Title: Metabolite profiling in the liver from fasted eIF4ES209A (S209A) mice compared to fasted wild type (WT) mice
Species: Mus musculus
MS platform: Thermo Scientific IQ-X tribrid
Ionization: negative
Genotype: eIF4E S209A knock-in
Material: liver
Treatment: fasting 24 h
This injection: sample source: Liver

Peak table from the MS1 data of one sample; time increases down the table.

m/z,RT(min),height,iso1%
302.067,5.82,1.8e4,-
201.053,5.82,1.7e4,-
195.103,5.82,1.7e4,-
210.932,5.82,1.6e4,-
344.028,5.82,1.6e4,-
108.902,5.82,1.4e4,-
130.015,5.82,1.3e4,-
363.130,5.82,1.3e4,-
204.015,5.82,1.2e4,-
110.899,5.82,1.2e4,-
305.020,5.82,1.1e4,-
269.009,5.82,1.1e4,-
330.156,5.82,1.1e4,-
374.157,5.82,1.0e4,-
201.017,5.82,1.0e4,-
274.130,5.85,7.9e4,14
132.030,5.85,6.8e4,-
270.065,5.85,5.6e4,-
151.076,5.85,3.4e4,-
96.973,5.85,3.2e4,-
238.049,5.85,2.1e4,-
96.973,5.85,1.6e4,-
227.010,5.85,1.3e4,-
463.151,5.85,1.2e4,-
107.087,5.85,1.1e4,-
261.055,5.85,1.0e4,-
443.124,5.85,9.9e3,-
114.020,5.87,8.7e4,-
204.051,5.87,5.5e4,-
185.082,5.87,2.7e4,-
162.042,5.87,2.4e4,-
227.002,5.87,2.2e4,-
202.072,5.87,2.0e4,-
82.961,5.87,1.5e4,-
245.007,5.87,1.0e4,-
216.088,5.87,9.9e3,-
278.088,5.90,4.2e4,-
192.023,5.90,3.9e4,-
292.140,5.90,2.6e4,-
381.116,5.90,1.7e4,-
234.098,5.90,1.6e4,-
227.007,5.90,1.5e4,-
287.125,5.90,1.3e4,-
349.150,5.90,1.3e4,-
284.091,5.92,1.7e5,12
252.066,5.92,9.6e4,6
116.075,5.92,6.4e4,-
351.074,5.92,4.3e4,-
116.076,5.92,3.3e4,-
157.087,5.92,2.9e4,-
280.086,5.92,2.2e4,-
351.141,5.92,1.9e4,-
116.078,5.92,1.5e4,-
288.091,5.92,1.2e4,-
392.115,5.92,1.0e4,-
366.080,5.95,6.2e4,14
311.038,5.95,1.2e4,-
117.069,5.95,1.2e4,-
128.072,5.98,1.5e5,7
292.167,5.98,1.8e4,-
245.043,5.98,1.4e4,-
341.027,5.98,1.2e4,-
138.023,5.98,1.1e4,-
111.020,6.00,1.2e5,-
325.095,6.00,9.6e4,-
287.052,6.00,8.6e4,14
421.165,6.00,4.0e4,18
253.086,6.00,3.7e4,13
165.047,6.00,3.1e4,-
165.044,6.00,3.0e4,-
324.098,6.00,2.6e4,-
114.902,6.00,2.0e4,-
239.092,6.00,1.6e4,-
162.059,6.00,1.5e4,-
122.025,6.00,1.5e4,-
298.024,6.00,1.5e4,-
76.023,6.00,1.3e4,-
465.105,6.00,1.3e4,-
376.118,6.03,1.3e5,14
274.112,6.03,1.3e5,13
125.900,6.03,5.6e4,-
567.144,6.03,4.3e4,-
152.996,6.03,3.2e4,-
475.095,6.03,2.9e4,-
449.116,6.03,2.7e4,-
152.535,6.03,2.3e4,-
102.020,6.03,2.0e4,-
305.050,6.03,1.8e4,-
357.068,6.03,1.8e4,-
153.092,6.03,1.8e4,-
494.156,6.03,1.8e4,-
245.114,6.03,1.5e4,-
197.082,6.03,1.3e4,-
589.126,6.03,1.1e4,-
386.130,6.03,1.1e4,-
193.087,6.03,1.0e4,-
139.985,6.05,4.7e4,-
194.068,6.05,4.7e4,-
295.084,6.05,4.5e4,-
850.165,6.05,1.6e4,-
341.197,6.05,1.6e4,-
424.579,6.05,1.4e4,-
369.104,6.05,1.3e4,-
100.004,6.05,1.0e4,-
123.902,6.08,1.3e5,-
203.092,6.08,9.4e4,8
288.182,6.08,7.9e4,18
226.039,6.08,4.0e4,-
229.108,6.08,3.4e4,-
309.063,6.08,3.1e4,-
129.056,6.08,3.0e4,-
616.247,6.08,1.5e4,-
153.042,6.08,1.3e4,-
104.035,6.08,1.1e4,-
276.127,6.10,6.1e4,14
135.026,6.10,3.8e4,-
278.057,6.13,9.2e4,-
114.060,6.13,5.7e4,-
114.058,6.13,5.0e4,-
299.063,6.13,4.5e4,9
313.023,6.13,3.7e4,-
142.051,6.13,2.8e4,-
274.130,6.13,2.5e4,-
271.067,6.13,2.0e4,-
202.083,6.13,1.7e4,-
114.053,6.13,1.6e4,-
346.118,6.13,1.4e4,-
157.012,6.13,1.2e4,-
335.979,6.13,1.0e4,-
191.056,6.13,1.0e4,-
356.120,6.16,3.7e4,18
290.088,6.16,2.1e4,-
293.049,6.16,2.0e4,-
309.046,6.16,1.4e4,-
115.053,6.16,1.1e4,-
174.041,6.16,9.8e3,-
327.057,6.18,7.5e4,11
211.001,6.18,4.3e4,-
294.065,6.18,1.8e4,-
145.014,6.21,1.1e5,5
87.045,6.21,9.9e4,5
207.051,6.21,2.5e4,-
72.993,6.21,1.9e4,-
493.172,6.21,1.2e4,-
89.026,6.21,1.1e4,-
215.092,6.23,1.4e5,-
131.035,6.23,8.4e4,6
121.041,6.23,7.8e4,7
272.114,6.23,5.8e4,15
168.078,6.23,5.0e4,-
303.058,6.23,4.7e4,-
76.970,6.23,3.4e4,-
100.986,6.23,3.4e4,-
164.058,6.23,2.7e4,-
168.050,6.23,2.3e4,-
450.113,6.23,2.2e4,-
116.960,6.23,1.9e4,-
338.052,6.23,1.5e4,-
235.170,6.23,1.5e4,-
165.044,6.23,1.5e4,-
286.188,6.23,1.3e4,-
144.006,6.23,1.2e4,-
258.182,6.23,1.2e4,-
155.071,6.23,1.1e4,-
161.057,6.23,1.0e4,-
641.091,6.23,9.8e3,-
240.110,6.23,9.8e3,-
93.001,6.26,1.1e5,-
226.996,6.26,8.8e4,7
333.069,6.26,7.3e4,-
74.025,6.26,6.3e4,-
357.032,6.26,5.4e4,-
189.003,6.26,5.2e4,-
165.005,6.26,4.2e4,-
144.067,6.26,3.5e4,-
149.046,6.26,3.4e4,-
582.191,6.26,3.1e4,-
378.108,6.26,2.2e4,-
82.030,6.26,2.1e4,-
190.054,6.26,1.8e4,-
92.022,6.26,1.6e4,-
286.130,6.26,1.6e4,-
266.946,6.26,1.6e4,-
259.119,6.26,1.2e4,-
359.048,6.28,7.6e4,14
327.087,6.28,6.0e4,11
168.018,6.28,5.5e4,-
183.016,6.28,4.7e4,-
182.032,6.28,4.5e4,-
124.015,6.28,3.2e4,-
337.108,6.28,2.8e4,-
139.026,6.28,1.7e4,-
377.059,6.28,1.5e4,-
623.126,6.28,1.2e4,-
345.087,6.28,1.1e4,-
96.020,6.28,1.0e4,-
166.013,6.31,1.4e5,-
455.097,6.31,1.0e5,19
114.548,6.31,5.8e4,-
227.045,6.31,3.0e4,28
93.035,6.31,2.3e4,-
180.074,6.31,1.5e4,-
167.032,6.31,1.2e4,-
185.013,6.34,8.9e4,-
256.059,6.34,2.7e4,-
283.079,6.34,2.5e4,-
163.040,6.34,2.2e4,-
181.087,6.34,1.4e4,-
202.049,6.34,1.4e4,-
359.098,6.34,1.3e4,-
341.147,6.34,1.1e4,-
258.056,6.34,1.1e4,-
180.059,6.34,1.0e4,-
159.066,6.36,6.6e4,9
83.050,6.36,5.8e4,-
101.061,6.36,4.9e4,-
209.030,6.36,4.9e4,-
469.219,6.36,4.0e4,-
213.077,6.36,3.3e4,-
124.991,6.36,3.0e4,-
254.015,6.36,2.8e4,-
391.155,6.36,2.2e4,-
267.073,6.36,1.9e4,-
300.040,6.36,1.9e4,-
255.089,6.36,1.7e4,-
307.067,6.36,1.3e4,-
271.057,6.36,1.3e4,-
276.055,6.39,6.5e4,-
170.997,6.39,3.7e4,17
164.562,6.39,3.2e4,-
446.189,6.39,2.7e4,-
233.103,6.39,2.7e4,-
169.087,6.39,2.5e4,-
143.556,6.39,2.1e4,-
233.030,6.39,2.0e4,-
116.983,6.39,1.7e4,-
87.239,6.39,1.4e4,-
332.208,6.39,1.3e4,-
366.134,6.39,1.2e4,-
420.145,6.39,1.2e4,-
305.045,6.41,1.4e5,11
348.087,6.41,1.0e5,13
187.109,6.41,9.0e4,9
114.031,6.41,7.8e4,-
437.087,6.41,5.6e4,19
196.074,6.41,5.5e4,-
806.131,6.41,4.8e4,31
298.060,6.41,4.5e4,-
87.128,6.41,4.3e4,-
112.988,6.41,4.1e4,-
368.125,6.41,3.7e4,-
586.096,6.41,3.6e4,-
120.067,6.41,3.0e4,-
369.104,6.41,2.6e4,-
140.010,6.41,1.9e4,-
252.055,6.41,1.8e4,-
196.040,6.41,1.4e4,-
507.159,6.41,1.3e4,-
185.032,6.41,1.3e4,-
135.971,6.41,1.2e4,-
87.009,6.44,9.8e4,-
97.004,6.44,8.7e4,-
78.959,6.44,3.5e4,-
116.929,6.44,2.9e4,-
232.094,6.44,2.2e4,-
151.076,6.44,2.2e4,-
134.865,6.44,2.0e4,-
179.019,6.44,1.9e4,-
107.087,6.44,1.8e4,-
206.031,6.44,1.5e4,-
158.034,6.44,1.5e4,-
171.006,6.44,1.4e4,-
236.005,6.44,1.2e4,-
152.996,6.44,1.1e4,-
135.045,6.44,1.0e4,-
123.902,6.46,1.3e5,-
116.035,6.46,1.0e5,5
191.067,6.46,8.8e4,-
245.114,6.46,8.1e4,12
318.142,6.46,5.4e4,-
945.255,6.46,5.3e4,39
242.034,6.46,5.1e4,-
305.081,6.46,4.3e4,-
86.037,6.46,4.1e4,-
238.093,6.46,3.7e4,-
111.082,6.46,3.1e4,-
187.061,6.46,3.1e4,-
175.025,6.46,2.2e4,-
127.897,6.46,1.9e4,-
341.172,6.46,1.8e4,-
270.099,6.46,1.7e4,-
330.156,6.46,1.5e4,-
131.046,6.49,6.7e4,-
142.999,6.49,6.2e4,-
224.166,6.49,4.2e4,-
159.077,6.49,3.8e4,-
225.038,6.52,2.3e4,-
164.039,6.52,1.8e4,-
83.014,6.54,1.7e5,4
544.309,6.54,6.1e4,-
130.051,6.54,5.1e4,-
178.108,6.54,3.5e4,-
206.103,6.54,3.0e4,-
141.017,6.54,2.4e4,-
327.160,6.54,2.4e4,-
678.367,6.54,1.7e4,-
220.119,6.57,4.9e4,-
356.156,6.57,3.9e4,-
101.027,6.57,2.7e4,-
195.772,6.57,1.8e4,-
204.088,6.57,1.3e4,-
552.215,6.59,7.7e4,28
91.030,6.59,6.8e4,-
74.991,6.59,3.9e4,-
159.030,6.59,3.0e4,-
125.001,6.59,2.2e4,-
114.936,6.59,2.1e4,-
84.009,6.59,2.0e4,-
124.040,6.59,1.7e4,-
406.139,6.59,1.6e4,-
277.104,6.59,1.1e4,-
332.171,6.62,1.4e5,19
158.119,6.62,1.3e5,8
189.077,6.62,1.3e5,7
127.076,6.62,8.3e4,-
99.045,6.62,7.7e4,-
85.029,6.62,5.8e4,-
217.033,6.62,5.7e4,-
550.235,6.62,4.7e4,17
288.182,6.62,1.9e4,-
210.044,6.62,1.7e4,-
229.108,6.62,1.6e4,-
194.333,6.62,1.5e4,-
361.092,6.62,1.4e4,-
429.065,6.62,1.3e4,-
233.007,6.62,1.1e4,-
528.230,6.62,1.1e4,-
413.091,6.64,7.2e4,14
115.015,6.64,5.5e4,-
203.092,6.64,4.6e4,-
158.021,6.64,2.5e4,-
141.019,6.64,1.7e4,-
144.103,6.64,1.1e4,-
181.072,6.67,1.1e5,6
272.096,6.67,3.7e4,-
195.070,6.67,2.1e4,-
107.087,6.67,1.4e4,-
131.035,6.69,1.2e5,6
274.130,6.69,7.0e4,13
127.051,6.69,4.3e4,-
182.082,6.69,3.3e4,-
378.152,6.69,3.3e4,15
398.099,6.69,2.7e4,-
397.085,6.69,1.7e4,-
226.072,6.69,1.6e4,-
369.099,6.72,1.6e5,13
399.095,6.72,1.1e5,16
265.093,6.74,4.4e4,-
173.093,6.77,1.1e5,7
127.076,6.77,7.8e4,-
121.041,6.77,6.8e4,-
169.087,6.77,2.8e4,-
213.077,6.77,2.2e4,-
166.975,6.77,1.6e4,-
211.001,6.77,1.5e4,-
246.098,6.77,1.4e4,-
260.114,6.77,1.3e4,-
303.120,6.77,1.2e4,-
289.141,6.77,9.9e3,-
103.040,6.79,1.5e5,-
96.970,6.79,1.2e5,-
173.540,6.79,8.7e4,11
280.104,6.79,4.3e4,-
387.078,6.79,3.3e4,13
250.093,6.79,3.3e4,-
100.986,6.79,3.2e4,-
152.535,6.79,3.0e4,-
245.114,6.79,2.5e4,-
160.061,6.79,2.3e4,-
199.001,6.79,2.0e4,-
178.072,6.79,1.5e4,-
383.100,6.79,1.5e4,-
122.025,6.79,1.3e4,-
244.130,6.79,1.1e4,-
272.173,6.79,1.1e4,-
93.001,6.82,9.7e4,-
121.030,6.82,9.5e4,8
290.088,6.82,3.7e4,-
369.085,6.82,3.0e4,-
187.061,6.82,2.4e4,-
170.046,6.82,1.2e4,-
822.134,6.82,1.1e4,-
213.017,6.82,1.0e4,-
140.072,6.84,4.7e4,8
96.009,6.84,4.1e4,-
244.167,6.84,2.2e4,-
270.099,6.84,2.1e4,-
259.119,6.84,2.0e4,-
201.077,6.84,2.0e4,-
154.062,6.84,1.5e4,-
